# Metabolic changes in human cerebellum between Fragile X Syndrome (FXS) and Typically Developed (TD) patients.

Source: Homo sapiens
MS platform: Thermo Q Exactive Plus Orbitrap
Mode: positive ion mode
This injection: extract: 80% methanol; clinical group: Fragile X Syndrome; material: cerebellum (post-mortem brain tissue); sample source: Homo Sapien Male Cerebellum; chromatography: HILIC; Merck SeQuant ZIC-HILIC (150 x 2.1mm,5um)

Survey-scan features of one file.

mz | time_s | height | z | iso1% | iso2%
274.274 | 935 | 1.8e4 | - | - | -
212.127 | 937 | 2.6e4 | - | - | -
247.897 | 937 | 2.5e4 | - | - | -
254.898 | 938 | 2.8e4 | - | - | -
81.070 | 938 | 2.6e4 | - | - | -
173.165 | 938 | 2.6e4 | - | - | -
169.122 | 938 | 2.2e4 | - | - | -
164.115 | 938 | 1.9e4 | - | - | -
185.128 | 939 | 2.6e4 | - | - | -
133.975 | 939 | 1.9e4 | - | - | -
140.082 | 941 | 3.1e4 | - | - | -
239.106 | 941 | 3.1e4 | - | - | -
536.165 | 941 | 2.5e4 | - | - | -
753.518 | 941 | 2.2e4 | - | - | -
98.060 | 941 | 2.1e4 | - | - | -
171.157 | 942 | 2.8e4 | - | - | -
365.105 | 942 | 2.5e4 | - | - | -
174.149 | 942 | 2.3e4 | - | - | -
159.157 | 944 | 2.1e4 | - | - | -
288.196 | 944 | 1.8e4 | - | - | -
146.081 | 945 | 2.2e5 | - | - | -
83.050 | 945 | 2.8e4 | - | - | -
176.092 | 945 | 2.8e4 | - | - | -
284.961 | 945 | 2.5e4 | - | - | -
336.311 | 945 | 2.0e4 | - | - | -
253.216 | 945 | 1.9e4 | - | - | -
278.970 | 945 | 1.7e4 | - | - | -
182.118 | 947 | 2.5e4 | - | - | -
211.169 | 947 | 2.4e4 | - | - | -
187.097 | 947 | 2.3e4 | - | - | -
274.201 | 947 | 2.1e4 | - | - | -
684.202 | 947 | 2.0e4 | - | - | -
170.154 | 947 | 1.9e4 | - | - | -
134.118 | 947 | 1.8e4 | - | - | -
147.065 | 948 | 2.9e4 | - | - | -
271.227 | 948 | 2.7e4 | - | - | -
97.065 | 948 | 2.7e4 | - | - | -
213.185 | 948 | 2.3e4 | - | - | -
333.169 | 948 | 2.2e4 | - | - | -
223.169 | 948 | 1.7e4 | - | - | -
157.097 | 950 | 2.5e4 | - | - | -
118.069 | 950 | 2.1e4 | - | - | -
370.201 | 950 | 2.1e4 | - | - | -
176.143 | 950 | 1.9e4 | - | - | -
300.906 | 950 | 1.8e4 | - | - | -
203.184 | 950 | 1.8e4 | - | - | -
272.222 | 950 | 1.7e4 | - | - | -
119.090 | 951 | 2.5e4 | - | - | -
96.064 | 951 | 2.3e4 | - | - | -
107.086 | 951 | 2.2e4 | - | - | -
239.128 | 951 | 2.2e4 | - | - | -
228.989 | 951 | 1.9e4 | - | - | -
123.081 | 953 | 2.3e4 | - | - | -
142.098 | 953 | 1.9e4 | - | - | -
174.149 | 954 | 1.8e4 | - | - | -
136.087 | 955 | 2.7e4 | - | - | -
198.149 | 955 | 2.3e4 | - | - | -
126.066 | 957 | 2.4e4 | - | - | -
342.300 | 957 | 1.6e4 | - | - | -
151.087 | 958 | 2.3e4 | - | - | -
157.984 | 958 | 1.5e4 | - | - | -
212.081 | 960 | 2.5e4 | - | - | -
179.107 | 960 | 2.0e4 | - | - | -
390.348 | 960 | 1.9e4 | - | - | -
75.102 | 960 | 1.6e4 | - | - | -
185.117 | 961 | 3.1e4 | - | - | -
294.227 | 963 | 2.8e4 | - | - | -
131.082 | 963 | 2.5e4 | - | - | -
251.201 | 963 | 2.2e4 | - | - | -
169.122 | 963 | 2.1e4 | - | - | -
227.164 | 963 | 2.1e4 | - | - | -
759.221 | 963 | 2.0e4 | - | - | -
137.071 | 964 | 2.5e4 | - | - | -
235.080 | 964 | 2.3e4 | - | - | -
196.133 | 964 | 2.2e4 | - | - | -
198.112 | 964 | 2.0e4 | - | - | -
156.984 | 964 | 1.7e4 | - | - | -
240.143 | 966 | 2.5e4 | - | - | -
166.065 | 966 | 1.7e4 | - | - | -
181.060 | 966 | 1.5e4 | - | - | -
255.195 | 967 | 2.5e4 | - | - | -
137.096 | 967 | 2.3e4 | - | - | -
169.086 | 967 | 2.0e4 | - | - | -
155.047 | 967 | 2.0e4 | - | - | -
300.217 | 967 | 1.9e4 | - | - | -
249.893 | 967 | 1.9e4 | - | - | -
258.206 | 968 | 2.4e4 | - | - | -
223.096 | 968 | 2.2e4 | - | - | -
147.085 | 968 | 2.1e4 | - | - | -
252.144 | 968 | 2.0e4 | - | - | -
220.170 | 970 | 1.7e4 | - | - | -
300.253 | 971 | 1.8e4 | - | - | -
133.086 | 973 | 1.9e4 | - | - | -
157.086 | 976 | 1.9e4 | - | - | -
202.918 | 976 | 1.7e4 | - | - | -
126.103 | 977 | 2.6e4 | - | - | -
138.907 | 977 | 2.2e4 | - | - | -
182.118 | 977 | 2.1e4 | - | - | -
181.060 | 977 | 1.9e4 | - | - | -
290.269 | 977 | 1.9e4 | - | - | -
129.957 | 979 | 2.3e4 | - | - | -
146.137 | 980 | 2.1e4 | - | - | -
120.066 | 983 | 1.7e4 | - | - | -
169.122 | 984 | 2.0e4 | - | - | -
134.118 | 984 | 1.9e4 | - | - | -
